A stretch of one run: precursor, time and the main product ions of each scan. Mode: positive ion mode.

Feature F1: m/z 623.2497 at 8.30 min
[435.251, 23]
[447.216, 25]
[476.256, 25]
[477.226, 81]
[478.239, 51]
[479.240, 28]
[490.235, 28]
[491.208, 204]
[492.208, 95]
[492.414, 26]
[493.247, 36]
[501.229, 84]
[502.232, 46]
[519.234, 33]
[521.220, 23]
[522.209, 24]
[536.241, 249]
[537.244, 79]
[612.226, 26]
[621.234, 45]
[621.409, 26]
[623.247, 999]

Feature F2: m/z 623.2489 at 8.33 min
[226.950, 39]
[229.222, 37]
[241.199, 32]
[270.302, 29]
[364.195, 30]
[474.226, 31]
[477.231, 39]
[478.225, 40]
[491.207, 128]
[492.203, 38]
[501.226, 43]
[520.252, 37]
[536.237, 160]
[537.247, 74]
[538.246, 41]
[552.307, 50]
[563.229, 45]
[564.226, 53]
[607.454, 32]
[620.419, 29]
[621.417, 37]
[623.248, 999]

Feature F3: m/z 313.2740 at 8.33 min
[193.163, 50]
[198.071, 45]
[202.094, 117]
[208.094, 53]
[215.088, 82]
[221.093, 44]
[222.088, 48]
[223.107, 52]
[228.072, 61]
[232.109, 47]
[236.094, 45]
[237.096, 50]
[238.092, 47]
[244.110, 97]
[250.109, 48]
[251.117, 999]
[252.120, 120]
[258.127, 45]
[260.123, 77]
[264.107, 52]
[265.724, 48]
[273.109, 58]

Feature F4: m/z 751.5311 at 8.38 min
[157.097, 106]
[185.043, 112]
[195.110, 90]
[236.138, 87]
[239.238, 92]
[266.935, 104]
[313.269, 231]
[386.054, 94]
[448.345, 100]
[495.294, 187]
[497.305, 241]
[523.356, 87]
[525.357, 87]
[558.768, 90]
[563.152, 87]
[611.365, 90]
[640.468, 90]
[686.483, 94]
[689.903, 92]
[711.958, 146]
[749.005, 94]
[751.529, 999]

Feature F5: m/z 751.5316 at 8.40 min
[100.112, 63]
[183.069, 62]
[208.915, 65]
[221.196, 76]
[225.133, 65]
[226.948, 124]
[352.299, 100]
[361.292, 77]
[362.162, 73]
[481.208, 96]
[495.285, 119]
[497.309, 145]
[584.732, 60]
[652.395, 59]
[677.460, 60]
[709.366, 82]
[721.338, 67]
[722.322, 62]
[749.389, 67]
[749.438, 82]
[749.575, 71]
[751.533, 999]

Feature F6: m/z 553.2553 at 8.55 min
[121.952, 62]
[140.068, 60]
[157.107, 66]
[170.116, 63]
[236.199, 60]
[236.961, 56]
[294.249, 67]
[316.126, 56]
[326.235, 70]
[389.719, 59]
[419.183, 79]
[477.286, 75]
[509.399, 90]
[509.969, 71]
[527.489, 71]
[530.836, 57]
[536.247, 78]
[536.990, 60]
[541.737, 62]
[551.229, 59]
[551.271, 71]
[553.253, 999]

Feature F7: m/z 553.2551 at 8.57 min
[113.963, 28]
[177.105, 31]
[221.039, 32]
[221.140, 32]
[238.994, 27]
[275.094, 28]
[282.280, 31]
[338.136, 32]
[413.485, 36]
[415.970, 34]
[419.182, 74]
[440.795, 34]
[478.356, 29]
[487.164, 30]
[492.534, 28]
[495.533, 31]
[509.704, 29]
[511.521, 32]
[534.373, 32]
[551.261, 72]
[551.348, 41]
[553.255, 999]

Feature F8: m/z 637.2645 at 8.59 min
[226.952, 27]
[433.230, 23]
[475.239, 26]
[477.225, 52]
[478.229, 35]
[491.208, 266]
[492.211, 89]
[492.246, 62]
[493.223, 20]
[501.230, 24]
[502.235, 36]
[503.234, 35]
[519.239, 25]
[520.243, 40]
[521.216, 24]
[521.260, 46]
[524.249, 21]
[536.241, 214]
[537.246, 103]
[538.245, 31]
[563.225, 61]
[637.265, 999]

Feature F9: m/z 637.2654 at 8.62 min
[226.950, 73]
[362.922, 29]
[430.913, 66]
[477.234, 94]
[478.230, 37]
[479.232, 27]
[491.209, 168]
[492.207, 89]
[492.255, 73]
[502.233, 35]
[504.217, 26]
[519.237, 27]
[521.218, 27]
[536.243, 191]
[537.243, 65]
[545.214, 34]
[563.229, 28]
[600.957, 30]
[634.430, 39]
[635.386, 35]
[635.437, 36]
[637.264, 999]

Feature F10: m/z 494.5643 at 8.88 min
[149.130, 47]
[177.120, 46]
[203.037, 48]
[210.108, 48]
[226.950, 86]
[236.985, 46]
[242.289, 78]
[265.156, 51]
[283.171, 69]
[288.921, 95]
[294.946, 54]
[347.307, 44]
[351.198, 44]
[356.914, 78]
[368.917, 53]
[380.742, 45]
[408.188, 47]
[424.309, 94]
[443.225, 65]
[459.450, 48]
[491.302, 46]
[494.563, 999]

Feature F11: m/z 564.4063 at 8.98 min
[155.065, 89]
[158.970, 99]
[167.010, 89]
[187.139, 91]
[226.951, 147]
[279.292, 95]
[294.932, 112]
[313.266, 99]
[352.235, 97]
[362.921, 151]
[430.906, 195]
[484.812, 121]
[491.805, 97]
[492.383, 696]
[493.385, 368]
[506.304, 91]
[540.894, 95]
[549.482, 93]
[556.240, 125]
[559.187, 97]
[562.878, 138]
[564.406, 999]

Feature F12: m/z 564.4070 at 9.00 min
[95.087, 74]
[158.951, 58]
[161.144, 55]
[174.027, 68]
[209.200, 62]
[226.948, 74]
[361.250, 67]
[362.928, 91]
[430.909, 103]
[448.964, 60]
[474.372, 82]
[485.026, 66]
[492.384, 708]
[492.652, 56]
[493.389, 413]
[494.385, 76]
[511.989, 79]
[545.453, 56]
[546.435, 70]
[550.116, 71]
[562.138, 95]
[564.405, 999]

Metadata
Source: Cyanobacteria
Instrument: maXis
Preparation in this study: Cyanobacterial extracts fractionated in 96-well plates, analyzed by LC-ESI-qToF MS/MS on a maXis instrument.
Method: LC-ESI-qToF MS/MS, maXis
Title: Cyanobacteria
